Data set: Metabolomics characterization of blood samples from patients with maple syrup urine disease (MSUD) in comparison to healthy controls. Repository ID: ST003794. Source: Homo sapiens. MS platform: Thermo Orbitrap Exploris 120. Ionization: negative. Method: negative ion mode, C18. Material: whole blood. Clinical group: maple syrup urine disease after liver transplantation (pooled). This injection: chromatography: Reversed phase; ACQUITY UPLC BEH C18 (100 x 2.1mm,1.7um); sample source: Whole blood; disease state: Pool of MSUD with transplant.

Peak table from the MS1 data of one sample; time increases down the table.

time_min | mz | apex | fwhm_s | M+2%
3.52 | 456.2389 | 7.7e4 | 8 | -
3.52 | 755.4847 | 7.3e4 | 7 | -
3.52 | 235.9793 | 5.6e4 | 33 | -
3.52 | 726.5449 | 4.5e5 | 16 | -
3.52 | 744.4976 | 9.9e4 | 5 | -
3.53 | 804.5761 | 3.5e5 | 8 | -
3.53 | 732.5193 | 7.1e4 | 2 | -
3.53 | 283.2541 | 6.0e4 | 3 | -
3.53 | 721.9003 | 5.9e4 | 5 | -
3.53 | 74.8316 | 4.9e4 | 7 | -
3.53 | 497.1674 | 8.5e4 | 21 | -
3.53 | 854.4950 | 4.9e4 | 4 | -
3.54 | 365.3425 | 4.9e5 | 5 | -
3.54 | 800.5812 | 4.8e5 | 8 | -
3.54 | 793.5585 | 3.1e5 | 7 | -
3.54 | 716.5232 | 1.1e5 | 10 | -
3.54 | 317.9769 | 5.4e4 | 11 | -
3.54 | 239.0674 | 5.2e4 | 16 | -
3.54 | 826.5589 | 5.1e4 | 4 | -
3.54 | 223.0200 | 1.2e5 | 18 | -
3.54 | 786.5637 | 9.8e4 | 8 | -
3.54 | 844.6039 | 6.4e4 | 4 | -
3.54 | 561.4891 | 5.3e4 | 9 | -
3.54 | 329.2699 | 5.2e4 | 9 | -
3.54 | 805.6160 | 2.1e5 | 8 | -
3.54 | 391.3582 | 1.4e5 | 5 | -
3.54 | 812.5253 | 9.7e4 | 3 | -
3.54 | 165.0408 | 7.7e4 | 4 | -
3.54 | 255.2242 | 6.4e4 | 3 | -
3.54 | 401.1301 | 5.1e4 | 14 | -
3.54 | 822.5656 | 5.1e4 | 7 | -
3.55 | 762.5447 | 8.4e4 | 6 | -
3.55 | 790.5959 | 7.4e4 | 5 | -
3.55 | 745.5012 | 6.3e4 | 5 | -
3.55 | 540.4634 | 5.2e4 | 4 | -
3.55 | 316.9790 | 5.0e4 | 6 | -
3.55 | 792.5551 | 6.1e5 | 7 | -
3.55 | 706.6360 | 3.2e5 | 9 | -
3.55 | 435.3148 | 7.8e4 | 13 | -
3.55 | 507.3716 | 6.2e4 | 8 | -
3.55 | 199.1704 | 5.7e4 | 11 | -
3.55 | 288.9943 | 5.6e4 | 5 | -
3.55 | 856.6068 | 5.4e4 | 5 | -
3.55 | 886.6157 | 5.2e4 | 7 | -
3.56 | 273.9787 | 8.4e4 | 17 | -
3.56 | 181.0718 | 5.9e4 | 14 | -
3.56 | 804.6124 | 3.5e5 | 7 | -
3.56 | 692.6203 | 1.3e5 | 8 | -
3.56 | 690.6042 | 5.4e4 | 8 | -
3.57 | 724.5295 | 6.8e5 | 6 | -
3.57 | 736.5286 | 2.5e5 | 5 | -
3.57 | 709.6105 | 2.3e5 | 8 | -
3.57 | 704.6202 | 1.5e5 | 10 | -
3.57 | 123.9021 | 1.1e5 | 21 | -
3.57 | 848.5425 | 1.0e5 | 6 | -
3.57 | 85.1715 | 8.8e4 | 5 | -
3.57 | 647.4660 | 7.4e4 | 5 | -
3.57 | 728.5604 | 7.3e4 | 4 | -
3.57 | 408.2788 | 6.6e4 | 12 | -
3.57 | 829.5352 | 5.0e4 | 6 | -
3.57 | 142.0203 | 2.5e5 | 49 | -
3.57 | 596.5262 | 1.7e5 | 5 | -
3.57 | 778.5620 | 1.6e5 | 7 | -
3.57 | 859.5899 | 1.3e5 | 5 | -
3.57 | 796.5500 | 7.8e4 | 6 | -
3.57 | 624.5574 | 5.3e4 | 2 | -
3.58 | 699.4972 | 4.3e5 | 6 | 8
3.58 | 165.0407 | 1.3e5 | 2 | -
3.58 | 822.6142 | 8.3e4 | 11 | -
3.58 | 777.5766 | 6.0e4 | 3 | -
3.58 | 707.6390 | 1.5e5 | 8 | -
3.58 | 223.0283 | 1.4e5 | 5 | -
3.58 | 90.0277 | 7.2e4 | 29 | -
3.58 | 841.5697 | 5.4e4 | 3 | -
3.58 | 557.4577 | 5.0e4 | 13 | -
3.59 | 830.5921 | 4.5e5 | 5 | -
3.59 | 883.5342 | 4.2e5 | 4 | 19
3.59 | 698.5132 | 2.3e5 | 4 | -
3.59 | 313.0786 | 1.6e5 | 4 | -
3.59 | 114.9363 | 1.0e5 | 52 | -
3.59 | 707.5949 | 9.7e4 | 8 | -
3.59 | 705.6234 | 8.2e4 | 8 | -
3.59 | 695.4659 | 8.1e4 | 4 | -
3.59 | 582.5104 | 7.7e4 | 7 | -
3.59 | 345.2821 | 6.2e4 | 28 | -
3.59 | 806.5317 | 5.7e4 | 6 | -
3.59 | 144.9235 | 5.6e4 | 10 | -
3.59 | 710.6138 | 9.8e4 | 7 | -
3.59 | 171.0275 | 7.3e4 | 4 | -
3.59 | 597.5297 | 6.9e4 | 7 | -
3.59 | 240.0593 | 5.2e4 | 4 | -
3.60 | 239.0597 | 2.8e5 | 4 | -
3.60 | 840.5667 | 1.7e5 | 5 | -
3.60 | 165.0409 | 1.5e5 | 2 | -
3.60 | 778.5968 | 5.9e4 | 4 | -
3.60 | 762.5095 | 5.8e4 | 9 | -
3.61 | 864.5761 | 1.7e5 | 4 | 25
3.61 | 174.0020 | 1.7e5 | 6 | -
3.61 | 389.2898 | 1.3e5 | 13 | -
3.61 | 860.5437 | 9.0e4 | 5 | -
